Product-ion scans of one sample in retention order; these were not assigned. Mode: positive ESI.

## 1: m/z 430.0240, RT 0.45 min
BEGIN PEAKS
373.067=6%
372.065=44%
221.998=2%
221.000=23%
210.051=3%
197.035=6%
196.032=100%
162.994=3%
160.986=2%
134.999=3%
116.990=4%
104.992=2%
END PEAKS

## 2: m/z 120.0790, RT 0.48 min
BEGIN PEAKS
120.078=14%
118.066=10%
105.054=5%
104.049=20%
103.052=100%
102.971=4%
102.044=10%
93.060=6%
91.053=40%
77.034=4%
END PEAKS

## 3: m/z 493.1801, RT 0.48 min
BEGIN PEAKS
372.062=3%
196.031=2%
167.089=5%
166.084=53%
152.070=22%
149.058=5%
131.049=4%
121.082=7%
120.079=100%
103.052=3%
END PEAKS

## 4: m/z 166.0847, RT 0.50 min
BEGIN PEAKS
121.082=9%
120.079=78%
119.071=3%
118.063=2%
104.056=11%
103.052=100%
102.045=3%
93.068=5%
91.052=9%
END PEAKS

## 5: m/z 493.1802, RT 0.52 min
BEGIN PEAKS
315.033=4%
305.993=2%
275.991=3%
228.002=3%
210.050=2%
196.036=7%
167.092=3%
166.084=51%
164.919=8%
152.070=22%
152.032=2%
149.060=6%
131.046=7%
121.083=11%
120.079=100%
107.048=2%
103.052=4%
END PEAKS

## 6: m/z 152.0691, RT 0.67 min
BEGIN PEAKS
110.056=100%
109.046=11%
97.017=5%
93.027=12%
92.049=10%
84.053=5%
END PEAKS

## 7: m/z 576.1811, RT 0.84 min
BEGIN PEAKS
261.050=2%
236.097=2%
206.099=5%
205.097=12%
197.060=9%
196.059=49%
189.071=17%
188.069=100%
178.042=2%
147.068=4%
146.060=21%
144.079=5%
141.843=3%
122.028=6%
121.027=69%
113.021=3%
END PEAKS

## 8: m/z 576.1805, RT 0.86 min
BEGIN PEAKS
206.100=3%
205.095=14%
196.059=60%
189.072=15%
188.069=100%
188.028=3%
178.048=3%
170.065=2%
159.092=3%
159.024=3%
146.058=14%
144.078=3%
121.026=49%
END PEAKS

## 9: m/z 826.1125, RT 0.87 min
BEGIN PEAKS
623.030=14%
622.028=100%
205.096=13%
189.072=4%
188.069=38%
END PEAKS

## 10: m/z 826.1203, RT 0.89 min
BEGIN PEAKS
623.029=17%
622.027=100%
205.096=10%
189.071=6%
188.069=50%
146.057=4%
144.079=2%
END PEAKS

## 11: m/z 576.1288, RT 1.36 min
BEGIN PEAKS
471.026=6%
415.079=36%
398.078=5%
397.067=25%
345.108=19%
327.099=24%
309.089=6%
272.041=17%
255.032=6%
254.031=100%
237.029=6%
236.021=38%
228.052=29%
218.011=30%
210.042=41%
192.034=14%
174.020=8%
105.031=10%
END PEAKS

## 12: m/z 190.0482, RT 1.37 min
BEGIN PEAKS
173.057=4%
163.057=10%
162.054=100%
146.058=8%
145.044=6%
144.040=24%
134.056=5%
117.054=4%
116.047=23%
89.031=7%
END PEAKS

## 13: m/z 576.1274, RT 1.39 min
BEGIN PEAKS
416.082=8%
415.080=18%
397.069=29%
371.084=7%
358.062=8%
345.105=10%
327.101=20%
277.053=6%
272.045=17%
255.039=11%
254.034=100%
236.023=30%
228.051=30%
218.013=20%
210.043=34%
192.031=15%
174.020=12%
105.031=7%
END PEAKS

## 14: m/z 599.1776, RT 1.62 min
BEGIN PEAKS
337.060=4%
336.070=23%
335.065=100%
294.059=2%
293.054=13%
287.097=5%
249.039=3%
248.042=4%
247.049=6%
206.022=10%
204.008=7%
152.031=8%
END PEAKS

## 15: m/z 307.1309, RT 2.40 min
BEGIN PEAKS
223.054=6%
222.044=7%
215.078=17%
197.073=7%
181.040=100%
181.011=8%
179.953=5%
173.075=13%
166.018=14%
163.049=6%
159.097=6%
148.064=12%
131.047=6%
END PEAKS

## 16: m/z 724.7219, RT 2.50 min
BEGIN PEAKS
360.114=8%
343.087=7%
329.077=27%
303.095=28%
299.169=21%
253.046=6%
242.084=12%
240.060=7%
185.127=22%
145.102=8%
144.101=100%
126.089=15%
118.085=28%
101.113=8%
101.078=7%
100.110=88%
100.074=96%
83.049=6%
END PEAKS

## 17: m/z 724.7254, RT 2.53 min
BEGIN PEAKS
443.054=7%
329.075=26%
303.097=22%
299.170=20%
245.103=7%
242.081=20%
240.065=17%
185.125=23%
151.077=9%
145.103=16%
144.099=79%
127.067=11%
118.085=25%
101.115=10%
101.075=9%
100.110=100%
100.074=88%
83.047=9%
END PEAKS

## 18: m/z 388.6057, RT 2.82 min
BEGIN PEAKS
333.083=9%
259.069=20%
241.028=22%
213.066=13%
201.065=32%
177.032=15%
173.069=23%
160.041=100%
151.982=27%
146.057=12%
122.025=12%
120.009=14%
118.063=10%
115.086=67%
114.035=63%
106.063=59%
100.074=18%
99.091=21%
END PEAKS

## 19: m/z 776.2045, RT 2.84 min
BEGIN PEAKS
492.179=16%
457.085=24%
441.089=21%
432.109=16%
431.100=68%
334.089=14%
333.089=61%
312.098=17%
298.046=36%
276.127=41%
248.134=42%
241.030=48%
230.128=13%
217.062=44%
201.064=24%
143.077=21%
115.087=17%
106.063=100%
END PEAKS

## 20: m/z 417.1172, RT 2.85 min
BEGIN PEAKS
298.050=21%
259.068=16%
235.019=13%
201.062=34%
189.067=14%
177.999=15%
177.032=41%
173.071=17%
160.043=100%
146.059=16%
142.032=15%
122.027=22%
120.015=22%
115.085=39%
114.037=61%
106.064=55%
100.076=22%
99.092=13%
END PEAKS

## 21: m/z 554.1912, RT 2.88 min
BEGIN PEAKS
350.119=14%
325.142=15%
324.137=68%
307.111=60%
279.116=22%
261.109=15%
248.139=17%
191.085=14%
189.069=25%
175.086=47%
174.059=65%
160.042=32%
147.093=31%
143.081=13%
115.086=34%
106.064=100%
100.073=14%
99.091=32%
END PEAKS

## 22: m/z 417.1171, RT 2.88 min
BEGIN PEAKS
298.048=12%
259.076=13%
255.117=12%
235.017=14%
216.119=41%
213.063=14%
191.075=18%
177.997=14%
177.031=44%
173.072=16%
163.090=12%
162.038=12%
160.041=100%
116.087=12%
115.086=59%
114.036=48%
106.062=37%
100.075=13%
END PEAKS

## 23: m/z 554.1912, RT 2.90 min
BEGIN PEAKS
350.115=14%
333.089=14%
324.137=59%
307.110=55%
279.115=20%
261.105=15%
259.071=14%
189.068=22%
175.086=35%
174.057=56%
160.042=30%
147.090=21%
143.079=17%
128.050=15%
115.085=26%
106.064=100%
100.074=14%
99.090=30%
END PEAKS

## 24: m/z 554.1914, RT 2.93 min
BEGIN PEAKS
350.116=16%
325.139=14%
324.137=68%
307.110=64%
279.115=24%
248.138=14%
191.083=18%
189.067=25%
175.086=36%
174.057=60%
160.041=30%
147.090=20%
143.080=19%
128.051=17%
115.085=22%
106.064=100%
100.074=14%
99.090=30%
END PEAKS

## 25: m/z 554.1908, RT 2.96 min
BEGIN PEAKS
350.115=13%
324.136=55%
307.110=56%
279.116=19%
261.105=13%
248.138=14%
191.083=16%
189.068=24%
175.085=32%
174.057=51%
160.042=29%
147.090=17%
143.080=16%
128.051=17%
115.085=23%
106.063=100%
100.074=14%
99.090=30%
END PEAKS

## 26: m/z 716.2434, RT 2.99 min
BEGIN PEAKS
397.129=13%
376.094=11%
353.132=25%
335.122=11%
335.083=10%
334.093=10%
333.090=100%
276.133=28%
259.067=24%
251.102=12%
248.137=30%
217.062=31%
201.061=17%
160.041=25%
115.082=11%
106.063=64%
100.075=13%
99.092=15%
END PEAKS

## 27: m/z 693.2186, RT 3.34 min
BEGIN PEAKS
553.146=10%
552.149=32%
551.144=100%
533.130=20%
504.131=8%
503.122=28%
462.114=24%
461.113=87%
348.101=8%
299.069=8%
277.023=15%
269.055=8%
228.050=8%
227.047=48%
205.041=10%
183.076=8%
175.071=31%
133.083=10%
END PEAKS

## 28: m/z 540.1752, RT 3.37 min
BEGIN PEAKS
334.089=17%
333.088=96%
287.082=17%
264.097=43%
259.070=58%
249.090=17%
241.058=16%
233.091=17%
232.063=20%
223.107=24%
213.063=28%
206.080=30%
201.065=65%
200.037=30%
178.085=42%
173.070=36%
160.041=53%
106.063=100%
END PEAKS

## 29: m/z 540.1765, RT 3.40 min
BEGIN PEAKS
334.092=17%
333.090=86%
264.098=31%
259.071=56%
249.090=19%
241.060=14%
233.089=11%
232.063=10%
223.107=19%
213.066=21%
206.080=32%
201.065=55%
200.036=33%
178.085=38%
173.070=29%
160.041=51%
132.042=14%
106.064=100%
END PEAKS

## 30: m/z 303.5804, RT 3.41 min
BEGIN PEAKS
265.049=11%
247.038=11%
230.017=10%
219.045=9%
217.048=18%
207.065=35%
199.034=12%
189.054=39%
188.073=12%
171.043=26%
162.039=14%
160.041=67%
153.032=9%
142.030=10%
115.087=10%
115.040=11%
114.036=100%
106.063=24%
END PEAKS

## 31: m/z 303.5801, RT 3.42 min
BEGIN PEAKS
265.045=13%
247.038=9%
229.026=8%
217.048=21%
207.065=26%
199.037=11%
189.055=41%
188.070=7%
171.041=15%
162.043=10%
160.042=64%
153.031=13%
118.062=7%
116.000=7%
115.083=11%
114.035=100%
106.062=28%
87.025=10%
END PEAKS

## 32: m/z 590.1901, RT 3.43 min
BEGIN PEAKS
518.204=14%
469.231=8%
468.223=49%
436.202=10%
431.112=18%
430.107=71%
403.125=10%
387.165=21%
353.130=17%
352.128=100%
333.091=8%
315.144=18%
298.080=10%
279.068=9%
271.071=14%
270.124=16%
199.050=9%
106.064=16%
END PEAKS

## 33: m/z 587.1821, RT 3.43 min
BEGIN PEAKS
468.222=59%
430.103=73%
403.130=22%
389.115=15%
382.144=14%
352.125=100%
349.120=13%
333.088=19%
315.145=23%
312.091=14%
279.063=21%
271.066=30%
270.120=19%
249.087=15%
216.066=21%
178.087=13%
160.042=20%
106.064=36%
END PEAKS

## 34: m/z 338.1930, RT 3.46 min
BEGIN PEAKS
321.120=24%
315.153=31%
303.107=10%
278.096=20%
277.095=70%
255.070=8%
251.080=97%
240.113=11%
233.069=100%
218.100=10%
207.054=86%
196.086=9%
189.042=53%
181.037=30%
177.121=10%
174.070=12%
163.028=41%
145.015=25%
END PEAKS

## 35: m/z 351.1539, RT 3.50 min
BEGIN PEAKS
351.151=27%
206.102=29%
205.095=55%
191.081=77%
190.081=36%
188.068=55%
187.083=28%
177.101=24%
174.090=24%
164.095=37%
163.085=100%
162.085=47%
160.070=17%
149.073=13%
148.074=50%
147.060=23%
136.074=20%
114.036=13%
END PEAKS

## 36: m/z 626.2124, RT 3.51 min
BEGIN PEAKS
624.029=28%
623.031=100%
541.005=18%
334.087=6%
333.088=26%
307.092=7%
305.086=7%
281.112=9%
264.081=10%
259.065=8%
248.139=9%
236.089=13%
217.066=6%
201.056=8%
200.036=7%
160.038=16%
143.079=8%
106.063=25%
END PEAKS

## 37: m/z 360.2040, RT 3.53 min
BEGIN PEAKS
321.120=23%
277.092=35%
259.077=12%
251.077=55%
233.067=33%
226.053=22%
211.039=16%
208.053=14%
207.052=100%
196.091=19%
189.043=14%
181.036=23%
163.027=13%
161.071=11%
145.018=12%
129.050=22%
111.043=14%
99.040=24%
END PEAKS

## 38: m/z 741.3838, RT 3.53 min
BEGIN PEAKS
741.384=100%
721.410=1%
439.177=1%
227.063=1%
177.108=2%
176.094=1%
171.071=1%
165.065=1%
134.088=1%
133.084=2%
87.046=1%
END PEAKS

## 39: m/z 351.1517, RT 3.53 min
BEGIN PEAKS
216.104=13%
207.107=17%
206.101=43%
205.094=75%
192.083=12%
191.080=73%
190.084=44%
189.098=21%
188.068=39%
187.083=39%
177.102=25%
174.089=13%
164.092=37%
163.083=100%
162.088=29%
160.073=18%
148.072=41%
147.051=12%
END PEAKS

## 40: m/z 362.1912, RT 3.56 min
BEGIN PEAKS
321.111=35%
277.090=100%
269.092=53%
251.081=72%
233.056=53%
225.086=40%
211.119=40%
207.049=63%
189.044=54%
179.105=44%
128.065=34%
110.075=34%
98.097=35%
89.060=50%
END PEAKS

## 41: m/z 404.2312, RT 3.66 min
BEGIN PEAKS
381.195=23%
349.179=23%
321.116=24%
303.111=28%
277.093=62%
251.080=100%
233.066=93%
221.129=23%
217.042=21%
209.041=23%
207.052=40%
196.094=28%
177.107=41%
174.072=32%
171.086=27%
133.084=77%
99.041=41%
87.040=25%
END PEAKS

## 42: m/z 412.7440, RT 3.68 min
BEGIN PEAKS
394.222=6%
365.129=6%
363.175=7%
349.179=6%
325.213=6%
273.069=6%
272.060=8%
226.070=7%
224.064=12%
206.055=10%
205.009=9%
147.037=9%
131.082=7%
113.115=13%
112.109=100%
111.043=8%
99.046=7%
89.060=6%
END PEAKS

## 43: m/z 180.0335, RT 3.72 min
BEGIN PEAKS
180.034=11%
166.011=8%
165.011=100%
139.012=3%
138.013=11%
137.015=99%
136.990=4%
120.083=4%
110.004=5%
106.025=3%
93.043=6%
91.046=3%
END PEAKS

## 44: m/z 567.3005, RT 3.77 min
BEGIN PEAKS
567.298=90%
564.796=37%
564.296=43%
437.239=32%
393.210=43%
392.249=27%
391.246=100%
349.182=23%
333.089=30%
305.156=26%
261.130=33%
217.107=19%
206.083=18%
178.088=23%
160.043=26%
115.086=19%
106.064=59%
89.058=20%
END PEAKS

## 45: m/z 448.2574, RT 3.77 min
BEGIN PEAKS
411.192=17%
277.088=15%
255.209=100%
255.105=26%
251.077=18%
213.162=14%
207.046=16%
187.137=17%
177.115=16%
173.124=23%
147.114=43%
145.101=20%
133.086=24%
111.044=22%
99.044=14%
95.007=15%
89.057=18%
87.042=15%
END PEAKS

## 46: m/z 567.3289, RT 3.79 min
BEGIN PEAKS
391.247=40%
333.092=31%
287.152=24%
259.069=29%
201.064=38%
199.094=41%
195.122=28%
178.083=26%
177.113=34%
160.044=49%
155.071=48%
137.058=25%
133.084=100%
115.087=29%
111.044=50%
106.065=71%
100.075=25%
89.058=34%
END PEAKS

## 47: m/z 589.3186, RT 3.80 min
BEGIN PEAKS
589.311=100%
587.309=17%
586.805=32%
586.302=27%
564.294=4%
481.257=10%
437.234=19%
394.211=5%
393.208=21%
349.185=15%
305.155=19%
287.149=5%
277.093=4%
261.127=11%
243.122=6%
217.103=9%
133.084=13%
111.045=4%
END PEAKS

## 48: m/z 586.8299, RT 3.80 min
BEGIN PEAKS
565.287=31%
564.296=25%
481.262=48%
459.225=21%
437.240=70%
393.213=100%
349.181=96%
305.156=76%
261.131=55%
243.123=28%
217.104=53%
199.096=34%
195.116=22%
177.114=43%
173.076=28%
155.070=21%
133.082=76%
89.059=23%
END PEAKS

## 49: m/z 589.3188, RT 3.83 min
BEGIN PEAKS
589.316=54%
586.806=22%
481.269=25%
437.231=32%
393.208=22%
349.184=32%
305.159=23%
287.146=17%
261.134=19%
243.120=21%
239.149=19%
199.091=19%
177.110=50%
137.060=20%
133.085=100%
111.042=58%
89.058=24%
87.043=19%
END PEAKS

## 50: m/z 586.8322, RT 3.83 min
BEGIN PEAKS
482.254=16%
481.257=26%
437.236=32%
393.205=40%
349.184=19%
331.169=13%
305.159=14%
287.146=22%
261.131=23%
243.119=21%
199.094=16%
177.105=20%
155.064=15%
137.054=32%
133.082=100%
113.056=16%
111.042=19%
89.057=41%
END PEAKS

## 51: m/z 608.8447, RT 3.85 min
BEGIN PEAKS
586.309=18%
525.289=27%
482.265=22%
481.263=55%
438.241=19%
437.235=100%
394.214=24%
393.210=93%
349.182=84%
305.157=46%
277.091=19%
261.131=49%
243.126=26%
217.101=38%
177.111=24%
133.084=83%
111.041=21%
89.057=46%
END PEAKS

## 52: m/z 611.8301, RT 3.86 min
BEGIN PEAKS
611.831=100%
609.820=10%
609.320=27%
608.822=20%
608.314=17%
525.288=13%
481.261=20%
438.239=11%
437.235=19%
393.207=23%
349.182=22%
305.153=13%
261.131=20%
177.112=19%
155.068=15%
133.084=38%
111.043=13%
89.058=16%
END PEAKS

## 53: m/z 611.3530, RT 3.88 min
BEGIN PEAKS
608.823=10%
437.231=12%
393.207=15%
331.176=14%
327.197=11%
305.161=10%
287.147=19%
243.120=15%
239.146=18%
199.094=26%
177.109=38%
155.069=24%
151.096=11%
137.057=27%
133.084=100%
111.042=31%
89.059=44%
87.043=13%
END PEAKS

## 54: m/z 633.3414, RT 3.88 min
BEGIN PEAKS
633.345=100%
631.344=13%
630.839=22%
630.336=20%
525.292=3%
481.262=6%
437.238=8%
394.212=3%
393.205=7%
350.189=2%
349.184=8%
305.158=9%
261.130=5%
251.079=2%
243.122=3%
217.105=4%
133.085=7%
89.058=3%
END PEAKS

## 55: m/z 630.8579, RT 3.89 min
BEGIN PEAKS
608.311=24%
569.313=19%
525.287=36%
481.261=74%
438.238=18%
437.233=100%
393.206=76%
349.181=70%
305.156=71%
287.147=24%
261.129=59%
243.118=22%
217.101=37%
195.122=24%
177.111=43%
173.077=19%
137.059=19%
133.084=82%
END PEAKS

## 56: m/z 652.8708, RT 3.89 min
BEGIN PEAKS
525.299=30%
481.267=50%
438.249=20%
437.235=59%
393.210=49%
375.206=20%
349.187=40%
331.182=21%
305.157=64%
261.128=52%
239.148=20%
217.105=31%
199.098=26%
177.112=48%
155.067=29%
137.056=21%
133.082=100%
89.058=29%
END PEAKS

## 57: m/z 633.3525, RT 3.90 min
BEGIN PEAKS
631.334=27%
630.820=44%
630.326=33%
481.258=47%
437.229=45%
393.207=42%
349.176=25%
305.147=22%
261.128=26%
255.108=24%
217.099=23%
199.095=28%
177.108=31%
155.068=22%
137.058=20%
133.083=100%
111.042=25%
89.058=33%
END PEAKS

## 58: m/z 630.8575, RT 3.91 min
BEGIN PEAKS
525.283=40%
481.264=56%
438.239=21%
437.238=61%
393.205=42%
349.179=37%
305.155=45%
287.150=21%
261.127=43%
243.120=27%
239.148=23%
217.103=33%
177.110=35%
155.073=23%
137.060=19%
133.084=100%
111.043=26%
89.058=40%
END PEAKS

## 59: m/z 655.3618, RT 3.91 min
BEGIN PEAKS
653.851=18%
653.336=56%
652.835=86%
652.339=100%
525.274=16%
481.257=25%
437.230=32%
393.206=35%
349.177=16%
305.157=22%
287.145=13%
261.128=23%
217.102=17%
177.110=15%
137.059=9%
133.084=36%
111.041=9%
89.056=10%
END PEAKS

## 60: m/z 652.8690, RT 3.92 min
BEGIN PEAKS
630.339=16%
569.326=15%
525.294=44%
482.260=17%
481.264=62%
437.238=62%
393.210=46%
349.182=50%
305.159=50%
287.146=29%
261.132=46%
243.114=23%
217.101=28%
177.112=37%
155.068=20%
137.060=19%
133.084=100%
89.055=17%
END PEAKS

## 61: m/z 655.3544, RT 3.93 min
BEGIN PEAKS
655.353=100%
653.845=4%
653.347=15%
652.847=22%
652.344=25%
525.289=7%
481.260=10%
438.238=3%
437.235=12%
393.208=9%
349.183=7%
305.155=6%
261.131=7%
243.123=3%
217.105=4%
177.110=5%
133.082=12%
89.057=3%
END PEAKS

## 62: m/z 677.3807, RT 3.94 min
BEGIN PEAKS
675.852=13%
675.354=45%
674.853=100%
674.349=99%
652.342=11%
525.283=20%
481.257=22%
437.233=30%
393.205=30%
349.179=30%
305.153=28%
287.142=13%
261.132=18%
217.101=12%
177.109=28%
155.069=12%
133.082=75%
89.058=18%
END PEAKS

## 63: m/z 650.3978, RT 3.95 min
BEGIN PEAKS
569.311=29%
525.288=37%
481.260=53%
437.235=100%
393.209=65%
349.180=65%
331.173=24%
305.155=43%
261.133=27%
243.124=24%
221.138=27%
217.102=20%
199.095=15%
195.116=17%
177.109=45%
155.065=19%
133.084=66%
111.043=17%
END PEAKS

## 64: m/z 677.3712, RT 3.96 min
BEGIN PEAKS
677.369=100%
675.869=4%
675.364=12%
674.861=20%
674.362=25%
525.293=4%
481.270=5%
438.244=2%
437.242=6%
393.215=4%
349.183=4%
305.158=4%
287.145=2%
261.134=4%
217.105=2%
177.112=3%
133.085=5%
89.058=2%
END PEAKS

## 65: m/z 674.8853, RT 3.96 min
BEGIN PEAKS
652.346=16%
569.324=18%
526.299=18%
525.295=48%
482.269=23%
481.262=75%
437.237=81%
393.211=66%
349.187=51%
331.179=19%
305.160=51%
261.132=44%
243.121=26%
217.104=29%
177.111=52%
155.068=20%
133.084=100%
89.057=27%
END PEAKS

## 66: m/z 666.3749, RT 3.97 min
BEGIN PEAKS
569.316=26%
525.287=42%
481.267=48%
437.239=52%
393.211=53%
349.188=41%
305.158=40%
287.142=20%
283.169=14%
261.129=26%
239.152=14%
221.139=18%
217.096=18%
177.111=56%
134.086=12%
133.086=100%
111.044=19%
89.059=21%
END PEAKS

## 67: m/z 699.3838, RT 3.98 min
BEGIN PEAKS
699.380=100%
697.881=4%
697.374=13%
696.874=19%
696.371=23%
674.361=2%
525.290=4%
482.262=3%
481.262=6%
437.236=7%
393.209=5%
349.182=5%
305.156=4%
261.130=4%
217.106=2%
177.111=5%
133.084=11%
89.058=3%
END PEAKS

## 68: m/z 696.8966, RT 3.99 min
BEGIN PEAKS
674.353=15%
569.314=19%
525.289=50%
481.260=65%
437.235=63%
393.209=50%
375.199=18%
349.183=46%
305.155=52%
287.146=24%
261.131=26%
243.121=24%
217.103=21%
199.095=16%
177.110=46%
155.069=17%
133.084=100%
89.058=29%
END PEAKS

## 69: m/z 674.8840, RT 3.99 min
BEGIN PEAKS
525.287=19%
481.260=24%
437.234=25%
393.206=18%
375.201=16%
349.184=17%
331.174=15%
287.147=15%
243.122=17%
239.147=14%
221.137=13%
177.112=42%
155.069=19%
137.059=16%
133.084=100%
131.069=15%
111.042=23%
89.058=25%
END PEAKS

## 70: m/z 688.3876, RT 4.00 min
BEGIN PEAKS
569.314=26%
525.287=44%
481.262=51%
437.239=68%
393.211=51%
375.199=17%
349.182=48%
305.155=48%
290.951=17%
287.141=16%
261.132=37%
239.147=17%
199.098=20%
177.112=40%
155.069=18%
137.054=18%
133.083=100%
89.058=26%
END PEAKS

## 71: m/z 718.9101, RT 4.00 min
BEGIN PEAKS
569.312=24%
525.286=47%
481.260=57%
437.234=58%
419.225=18%
393.206=38%
375.197=19%
349.182=45%
331.173=19%
305.155=45%
261.128=27%
199.097=15%
177.111=48%
175.093=14%
155.067=16%
133.084=100%
111.043=14%
89.059=18%
END PEAKS

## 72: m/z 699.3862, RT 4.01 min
BEGIN PEAKS
699.376=100%
697.370=13%
696.870=21%
696.367=20%
569.312=5%
525.285=9%
481.258=12%
437.234=11%
393.206=10%
349.181=8%
305.154=7%
261.130=4%
243.121=3%
217.103=4%
177.110=12%
133.083=22%
111.043=5%
89.058=7%
END PEAKS

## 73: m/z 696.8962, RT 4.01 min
BEGIN PEAKS
569.313=24%
525.288=38%
481.260=45%
437.234=50%
393.205=35%
375.199=13%
349.182=33%
331.170=12%
305.156=25%
287.148=17%
261.130=27%
243.120=13%
199.095=14%
177.111=46%
155.069=17%
133.084=100%
111.041=16%
89.058=23%
END PEAKS

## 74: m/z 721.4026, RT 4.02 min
BEGIN PEAKS
719.890=12%
719.383=47%
718.880=71%
718.382=100%
569.310=15%
526.291=8%
525.285=19%
481.258=28%
437.233=28%
393.207=20%
349.182=15%
305.155=23%
261.130=15%
217.105=8%
177.109=15%
133.084=46%
111.043=8%
89.058=16%
END PEAKS

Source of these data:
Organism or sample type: Homo sapiens
Mass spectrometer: maXis
Material: plasma
Dataset: S aureus infection biomarkers
Accession: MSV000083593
